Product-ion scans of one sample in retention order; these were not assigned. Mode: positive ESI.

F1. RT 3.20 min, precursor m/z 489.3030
376.1776, 71 | 377.1867, 121 | 431.3522, 36 | 432.3020, 317 | 433.2594, 1000

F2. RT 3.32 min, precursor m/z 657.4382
383.1105, 95 | 387.2337, 96 | 425.4655, 79 | 433.2261, 113 | 509.3342, 89 | 518.1849, 91 | 540.3130, 116 | 543.8624, 104 |
583.4634, 245 | 600.2713, 301 | 601.3792, 1000 | 613.2567, 103 | 639.3072, 199 | 640.8492, 139

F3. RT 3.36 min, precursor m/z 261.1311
82.9424, 160 | 97.0264, 69 | 158.1715, 244 | 167.1176, 74 | 178.8105, 157 | 184.0807, 71 | 187.1759, 112 | 216.2070, 115 |
221.0564, 86 | 229.1724, 484 | 233.0173, 264 | 243.2398, 1000 | 244.0175, 306 | 244.9970, 181

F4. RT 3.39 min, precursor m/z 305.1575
112.0985, 196 | 128.9660, 273 | 156.1139, 217 | 174.1813, 411 | 183.1777, 181 | 187.1077, 287 | 204.2379, 133 | 220.8838, 172 |
246.0052, 410 | 247.1262, 442 | 261.2038, 654 | 287.2138, 1000 | 288.2520, 666 | 291.1118, 156

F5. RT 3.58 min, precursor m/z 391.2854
71.0693, 124 | 113.1008, 270 | 148.9808, 1000 | 164.1769, 21 | 166.9980, 193 | 261.1319, 173 | 279.1653, 788 | 296.0588, 23 |
301.1359, 25 | 346.1791, 29 | 355.3622, 23 | 373.1361, 21 | 374.0970, 27 | 383.3388, 23

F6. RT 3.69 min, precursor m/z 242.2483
93.0690, 8 | 126.1118, 7 | 164.2023, 7 | 185.9237, 9 | 242.2481, 1000

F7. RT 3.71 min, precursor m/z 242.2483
90.0767, 101 | 133.0022, 114 | 134.0365, 111 | 135.0811, 175 | 138.0921, 189 | 167.0259, 89 | 168.0878, 94 | 171.1713, 163 |
171.7998, 129 | 196.1471, 360 | 197.1701, 266 | 200.1490, 158 | 224.2208, 1000 | 225.2483, 901

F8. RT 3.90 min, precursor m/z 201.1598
58.0635, 69 | 74.0027, 1000 | 102.0477, 81 | 123.1124, 128 | 129.0103, 62 | 138.0088, 656 | 155.1150, 77 | 156.0416, 665 |
157.1155, 76 | 168.1568, 248 | 171.1158, 437 | 173.1607, 75 | 183.1526, 248 | 184.1223, 316

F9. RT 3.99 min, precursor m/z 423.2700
97.0452, 217 | 236.1073, 139 | 258.0057, 156 | 291.9824, 194 | 329.2395, 321 | 338.4054, 147 | 350.9400, 204 | 365.3130, 343 |
378.6503, 168 | 388.3544, 169 | 396.9990, 254 | 405.3775, 753 | 406.4445, 360 | 414.7654, 1000

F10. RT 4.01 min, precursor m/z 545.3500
120.9148, 194 | 184.1241, 173 | 210.0687, 186 | 328.1018, 318 | 341.0367, 215 | 358.3303, 179 | 399.2651, 248 | 417.3311, 363 |
471.2236, 193 | 487.5383, 257 | 527.3663, 1000 | 528.2567, 437 | 536.5473, 182 | 545.3539, 470

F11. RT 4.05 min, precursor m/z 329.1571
122.9368, 95 | 136.9828, 291 | 138.9914, 50 | 180.9646, 138 | 183.0161, 252 | 195.0408, 150 | 197.0195, 467 | 239.0414, 82 |
250.9928, 110 | 252.9839, 238 | 255.0556, 1000 | 269.1193, 139 | 311.2251, 86 | 312.1644, 140

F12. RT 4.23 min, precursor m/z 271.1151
101.0675, 90 | 113.0653, 280 | 122.9693, 152 | 124.9895, 107 | 137.0094, 316 | 139.0542, 223 | 171.1675, 130 | 181.0600, 110 |
183.0760, 120 | 197.0929, 1000 | 199.1598, 100 | 225.2702, 450 | 228.2189, 94 | 253.1938, 487

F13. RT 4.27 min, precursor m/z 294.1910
121.1502, 35 | 123.0470, 61 | 170.1063, 130 | 181.1522, 39 | 184.1402, 109 | 198.0763, 34 | 210.1466, 65 | 220.2066, 37 |
224.2394, 41 | 231.1714, 169 | 236.0664, 172 | 259.1797, 218 | 276.1833, 863 | 277.1693, 1000

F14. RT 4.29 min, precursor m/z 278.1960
138.0966, 103 | 145.1128, 86 | 149.1359, 107 | 149.9925, 106 | 177.2155, 188 | 215.1460, 444 | 218.1053, 90 | 219.1836, 115 |
221.2089, 133 | 232.1461, 440 | 233.2198, 103 | 260.1583, 465 | 261.1617, 1000 | 263.0977, 110

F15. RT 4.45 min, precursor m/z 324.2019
225.2415, 46 | 245.8017, 53 | 247.1451, 52 | 251.3043, 60 | 261.1913, 59 | 265.2569, 57 | 266.2729, 73 | 267.1901, 86 |
271.3116, 86 | 283.9756, 44 | 288.2864, 94 | 289.3555, 118 | 306.2895, 1000 | 307.2809, 344

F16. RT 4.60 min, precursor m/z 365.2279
123.1221, 126 | 156.0649, 286 | 174.1362, 836 | 203.1037, 196 | 302.2630, 213 | 304.3171, 143 | 305.2563, 216 | 306.1775, 135 |
307.2392, 109 | 309.2158, 134 | 319.2022, 238 | 320.3040, 258 | 347.2768, 1000 | 348.3508, 270

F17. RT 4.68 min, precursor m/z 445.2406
137.0485, 145 | 181.0324, 401 | 195.0708, 983 | 237.1651, 135 | 239.1901, 195 | 253.1387, 865 | 311.1871, 417 | 313.1958, 441 |
367.3075, 120 | 371.2683, 1000 | 385.4044, 554 | 427.2391, 146 | 428.2467, 133 | 429.2362, 918

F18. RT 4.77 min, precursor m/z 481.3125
123.0471, 176 | 157.0018, 355 | 215.2055, 118 | 369.2395, 445 | 371.1761, 120 | 387.2493, 786 | 405.3307, 1000 | 421.0805, 151 |
423.3123, 866 | 436.1292, 271 | 445.2884, 129 | 463.3834, 361 | 464.3049, 112 | 472.6711, 183

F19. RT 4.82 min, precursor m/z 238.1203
142.0479, 28 | 156.0827, 1000 | 161.0513, 30 | 178.9859, 24 | 179.9955, 381 | 203.1308, 81 | 220.0976, 130 | 221.0487, 324

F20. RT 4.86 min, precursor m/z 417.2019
213.1168, 234 | 255.2563, 237 | 296.2340, 292 | 297.0984, 545 | 319.3120, 257 | 326.3036, 261 | 329.0951, 429 | 332.2451, 559 |
371.3938, 419 | 372.3123, 261 | 385.2399, 240 | 389.1194, 265 | 399.2724, 1000 | 400.2749, 571

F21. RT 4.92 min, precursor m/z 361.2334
96.9389, 444 | 136.0332, 380 | 144.1187, 312 | 155.0205, 369 | 228.1985, 306 | 252.1601, 417 | 259.2363, 380 | 271.1606, 446 |
287.0927, 735 | 301.0518, 393 | 303.2270, 315 | 315.2113, 634 | 333.2015, 467 | 344.2880, 1000

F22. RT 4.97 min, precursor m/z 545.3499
271.0842, 603 | 329.0933, 472 | 383.3795, 359 | 425.4867, 367 | 433.3472, 325 | 442.2962, 310 | 451.9327, 331 | 498.5686, 757 |
500.6696, 309 | 501.9863, 359 | 527.5337, 880 | 528.5518, 335 | 534.5582, 509 | 536.7132, 1000

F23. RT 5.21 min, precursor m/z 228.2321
109.0771, 39 | 130.1180, 30 | 137.0797, 65 | 138.0952, 40 | 141.1118, 47 | 154.9184, 40 | 175.1768, 308 | 178.9810, 30 |
192.1455, 34 | 193.1725, 453 | 196.1208, 29 | 208.1002, 35 | 210.1481, 277 | 211.0949, 1000

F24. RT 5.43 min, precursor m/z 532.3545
319.1088, 39 | 375.1721, 1000 | 431.2344, 798 | 487.2974, 289 | 532.3583, 41

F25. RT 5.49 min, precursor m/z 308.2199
151.1922, 33 | 170.2178, 38 | 189.0651, 26 | 193.1532, 24 | 210.1218, 111 | 221.2296, 27 | 224.1733, 60 | 237.2339, 44 |
238.2096, 28 | 263.0664, 23 | 272.3412, 44 | 273.2248, 174 | 290.2379, 922 | 291.1991, 1000

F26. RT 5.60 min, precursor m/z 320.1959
99.0481, 182 | 125.0467, 104 | 139.1115, 99 | 157.1277, 147 | 165.1913, 78 | 195.2209, 165 | 247.2631, 99 | 263.0478, 169 |
264.1613, 419 | 275.1911, 201 | 285.2708, 163 | 302.1510, 1000 | 303.2693, 795 | 304.1221, 116

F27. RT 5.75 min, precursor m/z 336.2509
221.1704, 134 | 252.2105, 251 | 273.2333, 480 | 277.0507, 82 | 278.2141, 107 | 280.2303, 119 | 291.3654, 93 | 294.3546, 99 |
300.2258, 126 | 301.3212, 86 | 308.2227, 138 | 318.2473, 1000 | 319.1818, 836 | 320.2645, 130

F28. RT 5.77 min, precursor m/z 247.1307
121.0517, 99 | 123.9600, 117 | 125.0967, 73 | 135.0060, 132 | 149.0375, 177 | 187.1459, 153 | 189.1175, 93 | 191.0580, 154 |
201.1337, 72 | 203.2162, 89 | 205.1633, 241 | 219.1410, 328 | 229.1674, 1000 | 230.1630, 66

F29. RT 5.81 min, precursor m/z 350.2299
123.0624, 81 | 220.1175, 155 | 222.0408, 191 | 229.1461, 73 | 250.1978, 129 | 254.2796, 116 | 258.2617, 102 | 264.9893, 155 |
292.1833, 805 | 293.1449, 113 | 315.1469, 220 | 318.2650, 103 | 332.3051, 1000 | 333.2353, 308

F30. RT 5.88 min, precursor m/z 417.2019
223.1935, 220 | 296.2668, 232 | 329.3314, 210 | 341.3377, 169 | 359.2277, 205 | 371.2542, 157 | 372.2260, 126 | 373.2669, 198 |
377.0592, 144 | 381.1385, 130 | 389.3668, 146 | 399.3263, 1000 | 400.2617, 275 | 408.9134, 146

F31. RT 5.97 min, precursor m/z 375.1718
263.0468, 461 | 319.1093, 1000 | 375.1722, 570

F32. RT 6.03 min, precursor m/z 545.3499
286.7343, 170 | 369.4386, 177 | 399.4304, 218 | 411.2812, 163 | 413.3453, 205 | 415.3774, 169 | 425.2517, 187 | 429.2755, 325 |
460.2975, 271 | 468.4583, 266 | 485.7814, 290 | 487.4580, 242 | 510.4720, 387 | 527.4520, 1000

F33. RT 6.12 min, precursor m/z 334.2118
126.0615, 40 | 138.0256, 31 | 197.1576, 39 | 224.1516, 75 | 235.1879, 40 | 250.1697, 64 | 252.0868, 69 | 274.2194, 47 |
288.2752, 55 | 293.2567, 44 | 301.3293, 30 | 316.2639, 1000 | 317.2387, 282 | 324.7583, 30

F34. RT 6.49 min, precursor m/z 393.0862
292.1625, 239 | 293.1800, 665 | 337.0264, 1000 | 337.9854, 25 | 348.2283, 142 | 375.3156, 80

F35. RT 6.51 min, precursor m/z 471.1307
223.1749, 214 | 255.0834, 202 | 282.9942, 165 | 299.2933, 207 | 319.3859, 196 | 336.3868, 159 | 339.3005, 220 | 353.3683, 214 |
389.3529, 153 | 411.3468, 304 | 435.2945, 314 | 452.3976, 529 | 453.5495, 1000 | 454.4471, 407

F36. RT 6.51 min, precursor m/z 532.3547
319.1087, 38 | 375.1718, 1000 | 431.2341, 886 | 487.2969, 311 | 532.3555, 58

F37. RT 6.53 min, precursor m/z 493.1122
93.0600, 15 | 93.9988, 14 | 102.1275, 178 | 187.0324, 14 | 216.8905, 17 | 224.9906, 42 | 234.8616, 14 | 249.0029, 19 |
292.2011, 46 | 293.2046, 23 | 447.0081, 15 | 493.1125, 1000

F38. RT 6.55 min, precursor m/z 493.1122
180.9992, 101 | 292.2184, 172 | 293.2616, 322 | 380.0664, 184 | 392.3771, 454 | 393.3643, 1000 | 394.2895, 160 | 417.0952, 186 |
431.4386, 231 | 435.1254, 142 | 474.7739, 236 | 475.4423, 664 | 476.3384, 327 | 484.9728, 125

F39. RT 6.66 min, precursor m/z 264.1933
137.1590, 56 | 149.0558, 110 | 150.0924, 220 | 177.2024, 43 | 180.9898, 43 | 190.2215, 74 | 206.2564, 95 | 207.0706, 43 |
218.1565, 87 | 229.2360, 64 | 232.2515, 53 | 236.1740, 91 | 246.2191, 339 | 247.1754, 1000

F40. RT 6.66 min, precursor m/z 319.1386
263.0466, 1000

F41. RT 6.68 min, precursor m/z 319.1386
191.1774, 25 | 261.2250, 28 | 263.0379, 1000 | 264.0919, 51 | 273.1156, 201 | 277.1530, 23 | 301.2117, 206 | 302.2018, 56

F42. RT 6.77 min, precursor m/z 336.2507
172.1037, 60 | 180.1958, 53 | 231.2471, 130 | 249.2263, 67 | 252.1715, 356 | 259.0781, 93 | 264.2096, 71 | 283.1131, 107 |
300.3713, 129 | 301.2799, 70 | 308.3304, 275 | 309.1937, 88 | 318.2882, 1000 | 319.2252, 440

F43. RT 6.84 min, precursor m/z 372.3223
128.9525, 32 | 288.1705, 1000 | 289.1542, 80 | 298.1547, 37 | 327.1664, 77 | 334.2351, 48 | 354.2161, 45 | 355.1638, 46

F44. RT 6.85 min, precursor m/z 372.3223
241.0830, 93 | 260.2125, 162 | 283.2320, 99 | 288.1671, 1000 | 289.2355, 122 | 312.2542, 188 | 314.3006, 100 | 326.2961, 171 |
327.2198, 674 | 328.2260, 147 | 334.2979, 344 | 354.3633, 611 | 355.2439, 701 | 356.1696, 360

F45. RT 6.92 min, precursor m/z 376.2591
100.0604, 21 | 209.1170, 33 | 263.1619, 33 | 277.2094, 45 | 292.3000, 41 | 293.1707, 536 | 294.2125, 63 | 302.1702, 230 |
313.2896, 24 | 319.1040, 355 | 320.0944, 1000 | 357.4164, 38 | 358.2888, 450 | 359.3180, 120

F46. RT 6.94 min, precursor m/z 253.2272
122.9844, 52 | 125.0732, 44 | 129.0368, 38 | 163.1982, 68 | 176.9982, 68 | 193.1535, 128 | 195.1756, 116 | 197.1850, 61 |
207.1794, 54 | 209.1972, 39 | 211.1461, 142 | 217.2278, 184 | 235.1591, 1000 | 236.2645, 146

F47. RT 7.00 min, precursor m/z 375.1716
209.0572, 53 | 263.0057, 30 | 292.2050, 35 | 293.1721, 508 | 302.1877, 256 | 319.1180, 1000 | 358.2673, 399

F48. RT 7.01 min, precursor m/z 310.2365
128.9538, 11 | 147.1177, 8 | 167.1079, 7 | 177.1265, 9 | 191.1417, 9 | 229.1947, 9 | 247.2056, 24 | 250.1761, 14 |
257.1900, 23 | 265.2166, 10 | 275.2004, 142 | 292.2267, 21 | 293.2111, 196 | 310.2351, 1000

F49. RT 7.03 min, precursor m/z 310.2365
170.1700, 23 | 257.2682, 30 | 274.2280, 44 | 275.2344, 129 | 292.2198, 1000 | 293.1939, 583 | 294.1022, 20

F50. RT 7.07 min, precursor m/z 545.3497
170.1206, 355 | 193.0708, 259 | 237.2922, 402 | 353.3048, 314 | 358.4198, 277 | 369.2903, 853 | 425.3561, 388 | 471.4861, 727 |
485.2643, 520 | 485.8870, 275 | 501.6865, 476 | 526.6880, 309 | 527.4877, 1000 | 536.7635, 317

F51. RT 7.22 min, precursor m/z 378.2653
211.1116, 16 | 231.0879, 11 | 247.9467, 12 | 277.2679, 19 | 293.0410, 11 | 294.1833, 95 | 295.2314, 143 | 296.3107, 12 |
304.2258, 50 | 311.2286, 15 | 332.1614, 19 | 360.2443, 163 | 361.2728, 20 | 378.2632, 1000

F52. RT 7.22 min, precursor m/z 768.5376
111.9454, 379 | 117.0730, 366 | 151.1271, 385 | 164.9348, 364 | 247.9058, 361 | 328.6982, 402 | 421.8709, 328 | 465.2357, 674 |
485.2017, 1000 | 501.3642, 359 | 670.4711, 700 | 675.2534, 364 | 762.6011, 361

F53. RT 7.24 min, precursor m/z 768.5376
376.1711, 198 | 419.1198, 201 | 463.2897, 237 | 465.3560, 1000 | 485.2015, 833 | 505.4286, 262 | 670.6856, 991 | 683.4227, 205 |
708.5252, 194 | 712.3483, 246 | 724.3352, 340 | 750.5854, 558 | 751.6388, 339 | 759.0239, 343

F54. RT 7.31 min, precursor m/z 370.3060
93.9424, 42 | 178.8589, 41 | 194.1126, 40 | 195.0357, 341 | 198.2262, 46 | 214.2220, 43 | 244.0017, 41 | 286.6966, 47 |
316.2254, 53 | 332.2172, 62 | 334.2355, 1000

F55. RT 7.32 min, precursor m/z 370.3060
118.9612, 38 | 297.2014, 48 | 310.3843, 37 | 311.2880, 98 | 312.2391, 97 | 325.3563, 65 | 328.1738, 41 | 329.0574, 108 |
334.2183, 1000 | 335.2895, 94 | 342.2340, 40 | 352.2782, 427 | 353.2350, 162 | 355.1207, 70

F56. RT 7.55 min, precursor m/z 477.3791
102.0089, 1000 | 376.2060, 452 | 377.2549, 203 | 378.3358, 276 | 419.3776, 27 | 459.2574, 88 | 460.2752, 56

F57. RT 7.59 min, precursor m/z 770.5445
394.3293, 1000 | 395.2178, 390 | 465.4687, 387 | 466.3448, 480 | 485.3241, 251 | 486.2752, 278 | 506.3992, 226 | 555.2758, 200 |
563.6829, 230 | 655.5919, 236 | 673.4342, 446 | 685.3410, 216 | 710.3865, 270 | 753.5432, 852

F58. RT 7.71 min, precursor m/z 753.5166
128.9849, 50 | 165.1241, 49 | 171.0852, 55 | 217.8159, 51 | 300.1672, 59 | 337.0523, 50 | 339.8845, 53 | 376.2599, 583 |
377.2627, 1000 | 378.2650, 580 | 408.7330, 51 | 429.9618, 57 | 444.9619, 59 | 530.6459, 68

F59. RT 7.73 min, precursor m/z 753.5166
376.2366, 522 | 377.2527, 1000 | 378.2546, 513

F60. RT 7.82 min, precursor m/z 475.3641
100.1119, 528 | 376.2596, 1000 | 475.3622, 124

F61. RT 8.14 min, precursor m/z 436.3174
116.1546, 57 | 128.9532, 69 | 316.8045, 47 | 376.2596, 179 | 377.2625, 1000 | 378.2640, 142 | 397.6984, 48 | 407.9010, 48 |
436.3164, 413

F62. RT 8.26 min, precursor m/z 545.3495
169.2130, 135 | 170.1099, 344 | 355.3569, 132 | 376.3195, 1000 | 399.3228, 222 | 413.2240, 130 | 460.2425, 134 | 471.7065, 156 |
485.4163, 773 | 486.9050, 243 | 489.3752, 162 | 498.3370, 224 | 527.3821, 344 | 528.0622, 141

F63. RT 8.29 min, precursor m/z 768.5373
376.3777, 265 | 393.2311, 815 | 398.0145, 454 | 465.3073, 336 | 484.6604, 219 | 485.3171, 620 | 502.3533, 345 | 577.2872, 164 |
670.5973, 740 | 671.6345, 220 | 684.3489, 176 | 732.0132, 150 | 737.0606, 271 | 751.6318, 1000

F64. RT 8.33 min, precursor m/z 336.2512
114.8678, 21 | 169.1736, 28 | 204.1932, 33 | 210.1388, 21 | 233.1530, 21 | 252.1320, 198 | 276.0872, 26 | 300.2154, 39 |
301.2275, 53 | 318.2178, 1000 | 319.1584, 176

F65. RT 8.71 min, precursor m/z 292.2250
156.1159, 53 | 159.1790, 23 | 163.1553, 26 | 166.1446, 23 | 170.0996, 54 | 177.1315, 26 | 180.1764, 26 | 194.2264, 33 |
229.2843, 24 | 257.1768, 193 | 260.2180, 33 | 274.2146, 271 | 275.1926, 1000 | 276.2042, 29

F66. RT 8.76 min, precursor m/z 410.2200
248.1905, 107 | 326.2173, 147 | 327.2846, 162 | 336.2154, 273 | 349.6891, 171 | 350.3854, 119 | 352.3519, 200 | 356.3109, 132 |
357.3743, 255 | 374.3964, 133 | 375.2606, 175 | 378.3973, 157 | 392.2586, 1000 | 393.2532, 899

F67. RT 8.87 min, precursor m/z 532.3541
319.1089, 42 | 375.1717, 1000 | 431.2340, 874 | 487.2968, 293 | 532.3508, 57

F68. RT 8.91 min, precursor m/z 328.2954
174.9859, 169 | 177.0133, 87 | 205.0895, 128 | 206.1009, 377 | 230.1035, 106 | 251.0377, 399 | 251.9599, 108 | 253.0370, 1000 |
256.2290, 195 | 268.2090, 118 | 283.2881, 160 | 292.3172, 416 | 293.1754, 179 | 311.3316, 991

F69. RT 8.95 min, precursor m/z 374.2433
128.9541, 27 | 155.9649, 10 | 263.0465, 127 | 316.2234, 13 | 319.1091, 481 | 320.3219, 10 | 374.2425, 1000

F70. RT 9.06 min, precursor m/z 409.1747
255.0977, 161 | 289.2250, 141 | 310.3024, 139 | 335.2951, 141 | 336.2164, 180 | 349.1469, 219 | 350.4167, 138 | 352.3608, 160 |
363.3647, 148 | 373.2354, 188 | 374.2493, 185 | 391.2198, 1000 | 392.2021, 807 | 394.3121, 989

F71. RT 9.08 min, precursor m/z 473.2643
281.2101, 133 | 333.2255, 75 | 353.4388, 87 | 388.4036, 190 | 397.2102, 107 | 413.3528, 136 | 415.2728, 98 | 416.4079, 104 |
417.3605, 302 | 429.4378, 88 | 437.4004, 284 | 455.3656, 613 | 456.2986, 1000 | 465.3974, 121

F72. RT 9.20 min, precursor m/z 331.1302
83.0683, 89 | 174.9765, 669 | 181.0963, 97 | 231.0156, 309 | 253.0443, 198 | 255.0955, 76 | 271.3061, 99 | 275.0438, 1000 |
276.2022, 43 | 285.2356, 39 | 289.1614, 53 | 301.2664, 51 | 313.2646, 252 | 314.1626, 69

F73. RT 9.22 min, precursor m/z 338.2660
106.8915, 102 | 127.9746, 105 | 149.1410, 80 | 205.1067, 129 | 228.1580, 160 | 269.1487, 325 | 278.1039, 166 | 281.1754, 86 |
295.1765, 86 | 303.3000, 191 | 306.1107, 119 | 310.3399, 117 | 320.2844, 1000 | 321.3200, 576

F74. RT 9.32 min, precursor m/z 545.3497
297.1888, 178 | 365.2251, 212 | 446.2582, 421 | 459.3598, 135 | 460.3349, 192 | 485.4789, 517 | 487.4496, 238 | 509.3923, 151 |
510.5495, 426 | 511.4636, 311 | 527.4467, 676 | 528.3839, 431 | 536.7274, 295 | 545.3562, 1000

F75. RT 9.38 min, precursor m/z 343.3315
104.9426, 622 | 172.1209, 50 | 186.0900, 111 | 221.0620, 322 | 222.1886, 59 | 223.0284, 1000 | 224.1128, 58 | 240.2779, 74 |
243.1158, 49 | 285.2127, 196 | 294.2700, 119 | 295.2132, 103 | 303.1725, 74 | 325.1971, 223

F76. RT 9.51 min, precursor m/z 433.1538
187.0112, 29 | 215.1665, 112 | 222.9948, 115 | 244.9215, 126 | 271.2693, 35 | 279.0702, 297 | 320.9994, 451 | 322.8993, 44 |
335.1496, 142 | 377.0943, 1000 | 378.0076, 38 | 387.2207, 83 | 388.2413, 227 | 415.3369, 46

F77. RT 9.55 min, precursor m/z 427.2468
111.0444, 42 | 128.9890, 84 | 185.1089, 57 | 203.1059, 38 | 269.1709, 490 | 287.2186, 85 | 297.2801, 41 | 315.2773, 90 |
339.3704, 40 | 369.3813, 37 | 382.3698, 43 | 395.3011, 68 | 409.3441, 220 | 410.3230, 1000

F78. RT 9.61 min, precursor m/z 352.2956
151.0862, 159 | 194.0552, 1000 | 195.1184, 266 | 236.1676, 112 | 238.1281, 942 | 270.2329, 294 | 292.3073, 230 | 294.2166, 210 |
300.2553, 158 | 308.2203, 148 | 316.3409, 280 | 320.3410, 149 | 334.3218, 518 | 335.3328, 448

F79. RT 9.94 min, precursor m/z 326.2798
91.0543, 54 | 105.0333, 250 | 153.0693, 44 | 155.0602, 62 | 164.9204, 49 | 167.0855, 47 | 171.0441, 454 | 205.1015, 41 |
209.0603, 32 | 233.0360, 92 | 249.0910, 1000 | 251.0465, 30 | 281.0942, 61 | 309.1270, 50

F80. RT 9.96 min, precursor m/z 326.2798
105.0129, 693 | 129.0101, 84 | 205.0899, 279 | 206.2180, 171 | 207.0447, 486 | 231.1158, 89 | 249.1422, 590 | 251.0096, 741 |
273.1688, 74 | 280.2211, 73 | 290.3105, 167 | 291.1984, 160 | 308.2332, 716 | 309.1317, 1000

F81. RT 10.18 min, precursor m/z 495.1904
127.0154, 84 | 128.9543, 39 | 179.0471, 98 | 181.0260, 261 | 195.0425, 91 | 209.0573, 54 | 227.0480, 40 | 283.1093, 157 |
313.1201, 488 | 369.1827, 1000 | 383.0670, 58 | 383.1412, 46 | 439.1284, 964 | 495.1905, 767

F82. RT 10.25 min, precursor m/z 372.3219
129.1113, 174 | 146.9962, 198 | 225.1824, 194 | 260.2295, 235 | 296.2785, 143 | 300.2167, 307 | 309.3323, 275 | 315.2070, 202 |
316.1878, 1000 | 327.1407, 660 | 336.2716, 904 | 354.3222, 631 | 355.2636, 454 | 356.1447, 442

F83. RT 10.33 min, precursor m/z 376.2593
233.1068, 105 | 237.2373, 111 | 243.9958, 96 | 291.2025, 125 | 292.2503, 228 | 293.1353, 702 | 302.2066, 879 | 315.6647, 149 |
318.1865, 684 | 319.2387, 317 | 320.1973, 221 | 331.2938, 115 | 358.3435, 1000 | 359.3942, 585

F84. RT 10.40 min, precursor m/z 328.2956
98.9839, 105 | 105.0332, 1000 | 106.0367, 328 | 141.8498, 41 | 173.8026, 40 | 205.0857, 447 | 206.0892, 561 | 226.8854, 224 |
292.2246, 279 | 310.1514, 662 | 312.2392, 39 | 326.1978, 46

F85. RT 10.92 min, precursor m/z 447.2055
99.0194, 35 | 141.1431, 89 | 289.0872, 105 | 307.2164, 48 | 335.1629, 40 | 353.2049, 769 | 354.2283, 45 | 362.2200, 26 |
391.1642, 1000 | 392.2249, 57 | 403.1237, 56 | 429.2052, 51 | 430.3378, 49 | 431.1479, 143

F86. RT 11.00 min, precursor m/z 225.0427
105.0202, 294 | 109.1112, 48 | 123.0988, 121 | 137.0845, 137 | 139.0762, 93 | 151.0989, 51 | 179.1400, 180 | 183.1239, 115 |
189.1299, 159 | 197.1046, 74 | 207.1135, 1000 | 208.1123, 60 | 208.9745, 620 | 211.0264, 98

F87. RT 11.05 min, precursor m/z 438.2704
200.1982, 21 | 318.2254, 244 | 392.3325, 21 | 393.3350, 146 | 420.3481, 95 | 421.2506, 1000

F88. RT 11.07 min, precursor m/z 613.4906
318.2387, 1000 | 340.1280, 67 | 355.1986, 60 | 356.1962, 77 | 357.2208, 161 | 358.1956, 136 | 527.1362, 107 | 528.4601, 55 |
536.7220, 78 | 571.0859, 56 | 574.4031, 63 | 595.5597, 135 | 604.9683, 71 | 613.4828, 70

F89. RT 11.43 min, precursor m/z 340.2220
216.0878, 23 | 219.0656, 28 | 223.1364, 23 | 240.1548, 183 | 263.3280, 26 | 281.3516, 33 | 295.3681, 57 | 298.1570, 21 |
312.3387, 41 | 322.2696, 1000 | 323.2778, 81 | 338.3421, 56

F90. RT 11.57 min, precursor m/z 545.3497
249.9562, 448 | 261.2812, 164 | 359.2321, 188 | 378.2589, 374 | 381.3766, 208 | 436.4771, 213 | 447.3811, 176 | 464.2730, 161 |
485.3257, 260 | 492.4382, 176 | 502.3235, 173 | 510.5461, 222 | 527.3838, 905 | 528.4221, 1000

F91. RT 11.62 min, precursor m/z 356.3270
150.0937, 134 | 194.1796, 264 | 213.0516, 129 | 228.1325, 140 | 256.1981, 159 | 267.1284, 145 | 268.1131, 167 | 310.2131, 202 |
314.3720, 214 | 318.2356, 306 | 322.2318, 148 | 338.3310, 1000 | 339.2099, 594 | 341.0777, 151

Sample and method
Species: Homo sapiens
Instrument: LTQ Orbitrap Velos
Preparation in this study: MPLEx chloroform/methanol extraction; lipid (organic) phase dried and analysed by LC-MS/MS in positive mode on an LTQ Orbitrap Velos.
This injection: material: Calu-3 2B4 cells; time: 3 hours; method: lipidomics, positive mode; treatment: icMERS-CoV infection
Data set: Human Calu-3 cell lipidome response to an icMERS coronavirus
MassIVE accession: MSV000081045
